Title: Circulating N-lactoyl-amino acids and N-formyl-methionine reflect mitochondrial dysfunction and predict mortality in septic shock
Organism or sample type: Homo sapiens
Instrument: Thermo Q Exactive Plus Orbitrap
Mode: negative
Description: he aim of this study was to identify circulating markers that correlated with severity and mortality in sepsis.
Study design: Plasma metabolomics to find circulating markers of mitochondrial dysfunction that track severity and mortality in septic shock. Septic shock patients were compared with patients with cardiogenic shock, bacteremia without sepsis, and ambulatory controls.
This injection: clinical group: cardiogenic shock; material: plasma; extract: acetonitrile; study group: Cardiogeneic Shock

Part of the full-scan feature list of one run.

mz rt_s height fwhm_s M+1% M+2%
119.947 190 7.9e4 5 - -
275.989 190 6.9e4 6 - -
423.124 190 5.0e4 5 - -
193.122 191 9.0e5 37 11 -
269.151 191 4.7e5 6 14 -
290.919 191 4.4e5 5 - -
154.881 191 3.9e5 7 - -
250.949 191 3.5e5 6 - -
85.030 191 3.4e5 27 - -
208.845 191 3.1e5 9 - -
252.946 191 2.3e5 5 - -
186.056 191 2.1e5 12 - -
282.778 191 1.6e5 7 - -
137.892 191 1.4e5 15 - -
158.871 191 1.4e5 12 - -
168.858 191 1.2e5 7 - -
226.816 191 1.2e5 9 - -
148.040 191 1.1e5 11 - -
147.030 191 1.1e5 11 - -
115.004 191 1.0e5 17 - -
110.025 191 9.7e4 11 - -
324.763 191 8.7e4 7 - -
153.869 191 8.7e4 12 - -
384.719 191 8.4e4 7 - -
112.896 191 8.2e4 11 - -
211.098 191 8.2e4 7 - -
224.819 191 7.9e4 11 - -
134.047 191 7.0e4 15 - -
267.135 191 6.7e4 17 - -
306.058 191 6.2e4 7 - -
162.866 191 6.0e4 9 - -
288.769 191 5.9e4 8 - -
132.020 191 5.3e4 43 - -
201.027 191 4.9e4 7 - -
277.083 192 8.2e5 11 13 -
213.017 192 6.6e5 12 7 34
389.138 192 5.4e5 9 19 33
268.801 192 4.8e5 9 - -
175.025 192 4.3e5 12 - -
178.042 192 4.1e5 8 - -
294.993 192 3.9e5 8 - -
135.895 192 3.7e5 17 - -
313.057 192 3.6e5 11 18 -
210.842 192 3.5e5 9 - -
111.020 192 3.4e5 8 - -
110.899 192 3.3e5 13 - -
270.798 192 3.0e5 9 - -
266.804 192 2.8e5 9 - -
92.026 192 2.7e5 11 - -
169.834 192 2.7e5 13 - -
581.241 192 2.3e5 23 40 -
284.775 192 1.9e5 9 - -
132.900 192 1.9e5 14 - -
136.028 192 1.8e5 7 - -
212.839 192 1.7e5 8 - -
326.759 192 1.5e5 8 - -
313.120 192 1.5e5 11 - -
194.046 192 1.4e5 12 - -
476.182 192 1.4e5 9 - -
286.772 192 1.4e5 8 - -
371.105 192 1.3e5 14 - -
171.832 192 1.3e5 14 - -
166.860 192 1.3e5 7 - -
367.140 192 1.2e5 7 - -
349.033 192 1.2e5 8 - -
178.039 192 1.2e5 9 - -
328.757 192 1.1e5 8 - -
182.032 192 1.0e5 11 - -
272.795 192 9.4e4 9 - -
259.130 192 9.1e4 20 - -
398.104 192 9.1e4 9 - -
528.090 192 9.0e4 8 - -
178.037 192 8.8e4 9 - -
257.151 192 8.4e4 9 - -
161.842 192 8.2e4 12 - -
200.986 192 7.6e4 13 - -
492.993 192 6.7e4 9 - -
228.813 192 6.1e4 9 - -
401.146 192 5.7e4 12 - -
303.083 192 5.5e4 7 - -
342.078 192 5.1e4 11 - -
644.132 192 4.7e4 11 - -
128.023 192 4.6e4 11 - -
204.067 192 4.4e4 12 - -
282.032 192 4.1e4 6 - -
177.023 193 7.7e5 12 11 6
495.297 193 7.0e5 20 31 -
108.902 193 5.9e5 13 - -
220.971 193 4.6e5 12 - -
509.276 193 4.3e5 20 29 -
197.068 193 3.9e5 12 - -
98.967 193 3.6e5 12 - -
123.902 193 3.4e5 22 - -
168.832 193 2.7e5 14 - -
188.093 193 2.7e5 19 - -
167.837 193 2.6e5 13 - -
221.030 193 1.8e5 11 - -
465.249 193 1.8e5 12 34 -
531.273 193 1.5e5 9 - -
262.039 193 1.3e5 9 - -
160.868 193 1.1e5 13 - -
125.900 193 1.1e5 22 - -
315.076 193 1.1e5 8 - -
194.906 193 9.8e4 9 - -
293.997 193 9.1e4 7 - -
617.217 193 8.2e4 8 - -
262.060 193 7.7e4 9 - -
236.057 193 7.5e4 7 - -
329.153 193 7.1e4 11 - -
291.112 193 6.8e4 9 - -
381.119 193 6.7e4 15 - -
221.053 193 6.5e4 11 - -
155.866 193 6.3e4 12 - -
273.057 193 5.7e4 9 - -
433.236 193 5.4e4 12 - -
192.088 193 4.4e4 11 - -
351.030 193 4.3e4 6 - -
223.098 193 3.8e4 25 - -
383.168 193 3.7e4 8 - -
166.835 195 5.1e5 15 - -
144.045 195 3.8e5 13 - -
193.062 195 2.9e5 11 - -
179.048 195 2.6e5 9 - -
265.061 195 2.5e5 11 - -
190.055 195 1.7e5 13 - -
243.077 195 1.7e5 11 - -
77.040 195 1.5e5 8 - -
275.036 195 1.3e5 12 - -
161.009 195 1.3e5 18 - -
488.193 195 1.0e5 13 - -
209.934 195 9.0e4 13 - -
342.734 195 8.0e4 8 - -
386.716 195 6.7e4 6 - -
186.041 195 5.7e4 9 - -
127.897 195 5.6e4 18 - -
257.078 195 5.6e4 8 - -
186.077 195 5.5e4 11 - -
283.191 195 5.4e4 8 - -
202.961 195 4.6e4 9 - -
259.041 195 4.0e4 8 - -
291.083 195 3.5e4 13 - -
263.064 196 8.3e5 11 - -
208.935 196 7.7e5 13 - -
239.093 196 4.9e5 13 12 -
315.042 196 3.9e5 13 11 -
210.932 196 3.5e5 12 - -
113.049 196 1.8e5 9 - -
327.073 196 1.7e5 11 - -
219.037 196 1.7e5 11 - -
293.176 196 1.6e5 13 - -
190.051 196 1.5e5 20 - -
343.995 196 1.4e5 12 - -
136.863 196 1.1e5 48 - -
197.032 196 9.3e4 7 - -
257.043 196 9.3e4 7 - -
184.005 196 9.2e4 7 - -
271.041 196 8.9e4 12 - -
193.024 196 8.0e4 12 - -
132.045 196 8.0e4 11 - -
301.052 196 7.9e4 9 - -
135.045 196 7.9e4 15 - -
363.049 196 7.2e4 9 - -
156.043 196 7.0e4 9 - -
313.072 196 6.5e4 13 - -
146.061 196 5.8e4 16 - -
525.224 196 5.2e4 11 - -
419.221 196 4.8e4 9 - -
176.961 196 4.5e4 29 - -
110.036 196 4.4e4 18 - -
330.919 197 5.0e5 14 30 47
176.039 197 4.3e5 30 - -
193.035 197 3.5e5 12 - -
312.909 197 2.9e5 13 29 33
276.978 197 2.3e5 12 - -
158.939 197 2.0e5 19 - -
222.968 197 1.8e5 12 - -
112.056 197 1.0e5 8 - -
300.068 197 7.8e4 12 - -
175.001 197 7.3e4 9 - -
112.048 197 7.1e4 7 - -
163.040 197 6.8e4 19 - -
243.028 197 6.3e4 8 - -
311.912 197 5.7e4 11 - -
197.046 197 5.7e4 17 - -
231.028 197 4.9e4 7 - -
373.102 197 4.7e4 12 - -
195.103 197 4.5e4 8 - -
132.946 197 3.5e4 13 - -
369.119 198 4.5e5 12 18 -
254.939 198 1.6e5 32 - -
200.034 198 1.5e5 8 - -
278.975 198 8.6e4 12 - -
253.942 198 7.4e4 39 - -
275.982 198 7.0e4 9 - -
277.090 198 6.9e4 10 - -
314.151 198 3.9e4 22 - -
164.058 199 5.1e5 10 7 -
181.000 199 4.0e5 18 - -
329.923 199 1.2e5 14 - -
257.925 199 5.9e4 33 - -
202.032 199 5.1e4 8 - -
250.945 199 3.4e4 21 - -
244.139 199 3.3e4 5 - -
259.921 200 4.3e4 23 - -
258.921 202 2.3e5 31 - -
276.932 202 9.6e4 25 - -
346.093 202 6.5e4 10 - -
310.116 202 5.6e4 8 - -
737.788 202 5.6e4 7 - -
253.019 202 4.5e4 13 - -
200.951 203 4.8e4 34 - -
286.912 203 3.7e4 31 - -
367.055 203 3.5e4 6 - -
210.060 203 2.7e4 9 - -
144.111 203 2.7e4 15 - -
530.196 203 2.2e4 5 - -
348.089 203 2.2e4 5 - -
401.162 203 2.1e4 7 - -
276.055 204 4.1e5 10 10 -
305.099 204 2.7e4 5 - -
380.906 204 2.2e4 11 - -
185.022 205 2.4e5 12 - -
187.019 205 7.9e4 10 - -
500.162 205 3.8e4 9 - -
836.819 205 2.9e4 7 - -
157.037 207 5.8e5 9 6 -
162.042 207 5.3e4 12 - -
193.013 207 4.9e4 9 - -
97.005 207 4.0e4 10 - -
248.024 207 2.9e4 10 - -
464.185 207 2.6e4 7 - -
305.055 208 2.9e5 10 11 31
197.032 208 1.0e5 8 - -
114.031 208 5.8e4 10 - -
367.104 208 4.0e4 6 - -
293.055 209 6.2e4 10 - -
257.078 209 4.6e4 9 - -
295.052 209 2.6e4 5 - -
198.954 210 6.9e5 31 - -
107.050 210 5.2e4 30 - -
292.071 210 3.6e4 11 - -
197.958 212 1.5e5 31 - -
199.954 212 7.9e4 38 - -
232.925 212 4.1e4 24 - -
619.289 213 5.6e5 6 29 10
151.040 213 1.9e5 38 - -
599.321 213 1.2e5 5 - -
336.160 213 1.0e5 10 - -
217.012 213 3.9e4 9 - -
331.684 213 2.9e4 8 - -
215.015 214 1.3e5 10 - -
581.241 214 1.0e5 7 38 -
597.305 214 7.2e4 6 - -
946.008 214 3.5e4 11 - -
332.077 214 2.6e4 8 - -
835.342 214 2.4e4 9 - -
257.240 214 2.2e4 6 - -
368.117 215 8.4e5 6 19 -
595.289 215 1.8e5 5 33 -
180.053 215 1.8e5 9 - -
329.483 215 6.0e4 22 - -
330.676 215 4.3e4 10 - -
318.675 215 2.8e4 7 - -
344.157 217 2.6e5 6 32 -
326.107 217 2.4e5 6 - -
529.193 217 1.4e5 9 28 -
647.867 217 8.1e4 11 - -
204.030 217 6.2e4 7 - -
328.484 217 5.6e4 21 - -
227.202 217 5.5e4 65 - -
649.864 217 5.1e4 10 - -
843.777 217 4.1e4 6 - -
233.155 217 2.3e4 17 - -
440.139 218 7.3e5 6 24 -
77.016 218 3.4e5 9 - -
82.203 218 2.2e5 7 - -
262.620 218 1.5e5 6 - -
293.066 218 1.5e5 7 - -
99.926 218 9.6e4 30 - -
324.676 218 6.3e4 9 - -
183.052 218 6.2e4 10 - -
82.425 218 5.8e4 6 - -
295.063 218 5.8e4 12 - -
765.799 218 5.6e4 9 - -
82.202 218 5.4e4 9 - -
763.847 218 5.2e4 7 - -
267.035 218 4.2e4 18 - -
269.249 218 3.8e4 19 - -
331.480 218 3.4e4 16 - -
82.315 218 2.9e4 5 - -
118.059 218 2.7e4 19 - -
302.928 218 2.5e4 16 - -
127.040 218 2.3e4 13 - -
139.985 219 4.3e5 9 - -
243.135 219 4.1e5 6 10 -
462.177 219 3.5e5 6 25 -
323.668 219 5.4e4 10 52 -
356.983 219 4.5e4 12 - -
311.668 219 4.4e4 6 - -
244.041 219 4.4e4 7 - -
141.980 219 3.9e4 7 - -
498.325 219 3.8e4 17 - -
465.250 219 3.3e4 5 - -
138.988 219 2.7e4 22 - -
139.015 219 2.7e4 9 - -
943.512 219 2.6e4 19 - -
159.103 220 2.2e5 5 - -
252.088 220 1.3e5 7 - -
352.155 220 1.1e5 5 - -
425.157 220 1.1e5 5 - -
317.668 220 6.5e4 7 - -
498.991 220 4.9e4 12 - -
840.002 220 4.8e4 14 - -
200.038 220 4.2e4 6 - -
217.062 220 4.0e4 19 - -
462.989 220 3.8e4 9 - -
335.102 220 3.6e4 5 - -
112.004 220 3.1e4 9 - -
164.035 220 2.7e4 10 - -
106.059 222 8.4e5 9 - -
611.380 222 9.6e4 10 - -
263.628 222 8.2e4 9 - -
106.923 222 7.6e4 34 - -
304.660 222 5.6e4 5 - -
127.943 222 4.9e4 17 - -
355.985 222 4.9e4 10 - -
229.156 222 4.8e4 12 - -
233.045 222 2.5e4 5 - -
145.062 223 8.5e5 5 - -
142.973 223 5.5e5 25 - -
140.976 223 5.2e5 26 - -
299.080 223 4.8e5 5 - -
87.973 223 4.1e5 26 - -
137.024 223 3.3e5 18 - -
326.088 223 3.0e5 6 - -
89.970 223 2.9e5 30 - -
195.976 223 2.8e5 24 - -
74.940 223 2.2e5 22 - -
193.979 223 2.2e5 24 - -
517.221 223 1.9e5 5 - -
144.970 223 1.8e5 22 - -
197.973 223 1.6e5 24 - -
123.949 223 1.4e5 24 - -
301.078 223 1.4e5 5 - -
125.946 223 1.3e5 24 - -
127.051 223 1.1e5 10 - -
288.778 223 9.9e4 12 - -
108.920 223 8.3e4 24 - -
291.210 223 7.9e4 12 - -
485.167 223 7.4e4 6 - -
330.481 223 7.2e4 12 - -
837.340 223 6.5e4 11 - -
695.333 223 6.1e4 11 - -
248.980 223 5.6e4 12 - -
126.056 223 4.8e4 10 - -
138.056 223 4.4e4 16 - -
692.670 223 3.1e4 9 - -
94.991 223 2.8e4 16 - -
283.082 224 8.3e5 5 15 -
112.999 224 7.4e5 12 11 14
131.035 224 6.8e5 12 - -
112.986 224 5.7e5 13 - -
145.051 224 5.3e5 10 - -
119.045 224 4.4e5 15 - -
105.019 224 3.9e5 11 - -
166.018 224 3.9e5 6 - -
159.066 224 3.8e5 10 - -
173.082 224 3.6e5 11 - -
297.062 224 3.5e5 6 - -
187.098 224 3.2e5 10 - -
130.051 224 3.0e5 15 - -
222.077 224 2.9e5 7 - -
196.029 224 2.5e5 6 - -
108.030 224 2.4e5 11 - -
112.015 224 1.9e5 16 - -
121.033 224 1.3e5 7 - -
120.049 224 1.3e5 11 - -
114.056 224 1.2e5 12 - -
123.048 224 1.2e5 12 - -
337.168 224 1.1e5 6 - -
121.044 224 1.0e5 9 - -
156.030 224 9.7e4 12 - -
201.113 224 9.5e4 11 - -
156.067 224 9.0e4 18 - -
257.176 224 8.2e4 4 - -
133.061 224 8.1e4 12 - -
138.020 224 6.2e4 17 - -
170.046 224 4.8e4 13 - -
132.030 224 4.5e4 11 - -
192.067 224 4.3e4 11 - -
172.098 224 4.0e4 14 - -
127.076 224 3.9e4 20 - -
199.970 224 3.8e4 14 - -
88.004 225 9.0e5 12 - -
151.007 225 7.8e5 5 - -
105.053 225 7.6e5 5 - -
249.044 225 7.1e5 4 - -
300.040 225 6.8e5 4 - -
224.053 225 6.7e5 4 - -
129.036 225 5.2e5 5 - -
